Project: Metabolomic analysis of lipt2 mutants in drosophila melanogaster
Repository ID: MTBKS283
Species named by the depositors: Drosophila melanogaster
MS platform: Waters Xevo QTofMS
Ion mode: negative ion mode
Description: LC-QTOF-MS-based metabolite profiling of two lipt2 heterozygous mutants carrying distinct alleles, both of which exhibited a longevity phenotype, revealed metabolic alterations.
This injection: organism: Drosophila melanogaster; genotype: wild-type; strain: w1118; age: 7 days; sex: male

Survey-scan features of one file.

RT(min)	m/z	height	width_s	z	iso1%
16.90	240.970	3.9e2	8	1	6
16.90	244.966	1.5e2	8	-	-
16.90	182.965	1.4e2	9	-	-
16.90	226.952	7.9e1	8	-	-
16.90	212.937	4.2e1	8	-	-
16.90	230.953	4.1e1	6	-	-
16.90	170.948	3.7e1	6	-	-
16.90	214.935	2.4e1	8	-	-
16.90	352.884	2.3e1	6	-	-
16.90	322.974	2.1e1	10	-	-
16.90	198.920	1.7e1	6	-	-
16.91	182.963	1.4e2	9	-	-
16.91	184.961	8.1e1	9	-	-
16.91	186.959	6.1e1	8	-	-
16.91	168.948	5.8e1	8	-	-
16.91	124.959	3.1e1	8	-	-
16.91	156.928	2.2e1	4	-	-
16.93	174.960	2.8e1	12	-	-
16.93	172.947	2.7e1	8	-	-
16.94	234.976	2.8e1	4	-	-
17.00	186.965	2.5e1	3	-	-
17.04	202.988	5.0e1	16	-	-
17.24	188.972	2.1e1	14	-	-
17.36	217.005	5.9e1	17	-	-
17.36	156.991	3.8e1	31	-	-
17.43	142.975	2.0e1	20	-	-
17.49	221.023	1.8e1	5	-	-
17.61	240.974	2.4e1	3	-	-
17.68	112.986	2.9e1	29	-	-
17.74	240.974	2.1e1	6	-	-
17.88	217.004	7.2e1	14	-	-
17.91	156.991	4.9e1	38	-	-
17.98	217.004	8.9e1	22	-	-
18.06	156.994	4.6e1	4	-	-
18.09	112.986	2.1e1	14	-	-
18.21	142.977	1.8e1	19	-	-
18.26	240.974	1.9e1	11	-	-
18.42	156.988	3.9e1	4	-	-
18.42	119.036	3.3e1	34	-	-
18.58	156.992	5.6e1	19	-	-
18.58	202.988	3.1e1	15	-	-
18.59	112.985	2.2e1	17	-	-
18.70	202.990	2.9e1	6	-	-
18.71	112.987	2.2e1	6	-	-
18.78	217.004	9.1e1	39	-	-
18.79	142.978	1.8e1	4	-	-
18.82	202.985	3.3e1	9	-	-
18.83	112.984	1.8e1	5	-	-
18.93	112.988	2.3e1	9	-	-
18.95	142.978	1.9e1	4	-	-
18.98	217.002	7.4e1	3	-	-
19.03	127.001	5.8e1	37	-	-
19.17	156.989	4.6e1	27	-	-
19.26	119.035	2.9e1	36	1	10
19.48	240.968	2.2e1	4	-	-
19.51	119.035	2.3e1	3	-	-
19.59	119.036	2.5e1	9	-	-
19.89	112.987	2.1e1	17	-	-
